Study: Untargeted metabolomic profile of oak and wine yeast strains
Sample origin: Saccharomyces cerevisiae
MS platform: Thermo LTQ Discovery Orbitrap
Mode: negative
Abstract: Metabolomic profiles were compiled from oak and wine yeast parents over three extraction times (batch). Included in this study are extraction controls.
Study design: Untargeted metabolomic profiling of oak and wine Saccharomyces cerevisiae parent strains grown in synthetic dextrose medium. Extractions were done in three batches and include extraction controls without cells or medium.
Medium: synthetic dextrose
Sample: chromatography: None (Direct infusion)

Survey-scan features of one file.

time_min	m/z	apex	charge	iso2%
0.18	656.497	1.6e5	-	-
0.18	164.080	1.2e5	-	-
0.18	164.067	1.1e5	-	-
0.18	656.758	8.8e4	-	-
0.18	164.070	7.3e4	-	-
0.18	72.926	6.1e4	-	-
0.18	72.918	4.7e4	-	-
0.18	127.052	2.7e4	-	-
0.19	656.120	4.8e5	-	-
0.19	656.167	3.1e5	2	-
0.19	96.963	1.2e5	-	-
0.19	164.049	1.1e5	-	-
0.19	406.764	7.4e4	-	-
0.19	164.015	6.4e4	-	-
0.19	310.012	5.6e4	-	-
0.19	116.072	5.4e4	-	-
0.19	215.033	4.9e4	-	-
0.19	434.929	3.2e4	-	-
0.20	194.937	5.3e5	-	-
0.20	96.970	4.6e5	-	-
0.20	71.014	2.3e5	-	-
0.20	314.979	1.8e5	-	-
0.20	495.042	1.5e5	-	-
0.20	196.315	4.7e4	-	-
0.20	87.250	2.4e4	-	-
0.21	656.420	2.1e5	-	-
0.21	272.056	8.9e4	-	-
0.21	206.937	8.8e4	-	-
0.21	338.989	5.5e4	-	-
0.21	72.903	4.5e4	-	-
0.22	277.023	4.8e5	-	-
0.22	655.895	2.6e5	-	-
0.22	326.599	2.1e5	-	-
0.22	163.909	9.5e4	-	-
0.22	195.545	6.1e4	-	-
0.22	232.893	2.5e5	-	-
0.22	655.800	2.2e5	-	-
0.22	326.604	1.9e5	-	-
0.22	655.282	6.9e4	-	-
0.23	326.572	4.0e4	-	-
0.24	277.033	3.5e5	-	-
0.24	656.324	2.4e5	-	-
0.24	656.513	2.3e5	-	-
0.24	174.089	1.8e5	-	-
0.24	168.991	1.1e5	-	-
0.24	95.014	9.8e4	-	-
0.24	132.030	9.8e4	-	-
0.24	270.839	9.2e4	-	-
0.24	254.958	9.2e4	-	-
0.24	280.985	4.5e4	-	-
0.24	281.969	3.8e4	-	-
0.24	111.009	3.5e4	-	-
0.24	81.650	2.8e4	-	-
0.25	113.025	3.8e5	-	-
0.25	146.046	3.2e5	-	-
0.25	450.902	1.5e5	-	-
0.25	656.541	1.5e5	-	-
0.25	131.083	1.3e5	-	-
0.25	325.125	1.2e5	-	-
0.25	656.683	1.1e5	-	-
0.26	179.056	5.2e5	-	-
0.26	656.035	4.3e5	-	-
0.26	101.025	4.1e5	-	-
0.26	145.062	3.6e5	-	-
0.26	656.087	2.1e5	-	-
0.26	134.916	1.8e5	-	-
0.26	224.948	1.0e5	-	-
0.26	163.995	9.8e4	-	-
0.26	194.947	7.1e4	-	-
0.26	352.935	6.3e4	-	-
0.26	397.076	4.7e4	-	-
0.26	232.902	4.7e4	-	-
0.26	376.945	4.4e4	-	-
0.26	293.180	3.0e4	-	-
0.26	359.119	2.3e5	1	-
0.26	217.012	9.3e4	-	-
0.26	163.953	8.2e4	-	-
0.26	184.002	5.4e4	-	-
0.26	115.040	3.3e4	-	-
0.26	199.001	2.8e4	-	-
0.27	163.945	1.1e5	-	-
0.27	158.970	6.2e4	-	-
0.27	163.931	6.2e4	-	-
0.27	72.854	6.1e4	-	-
0.27	699.743	3.9e4	-	-
0.27	270.849	3.7e4	-	-
0.28	655.738	4.0e5	-	-
0.28	655.599	3.3e5	-	-
0.28	655.350	1.5e5	-	-
0.28	163.919	1.1e5	-	-
0.28	156.991	9.8e4	-	-
0.28	72.841	7.5e4	-	-
0.28	314.988	6.7e4	-	-
0.28	87.251	3.8e4	-	-
0.28	254.968	3.7e4	-	-
0.28	183.018	3.4e4	-	-
0.29	655.867	3.7e5	-	-
0.29	655.966	3.6e5	-	-
0.29	655.785	3.3e5	-	-
0.29	655.526	1.6e5	-	-
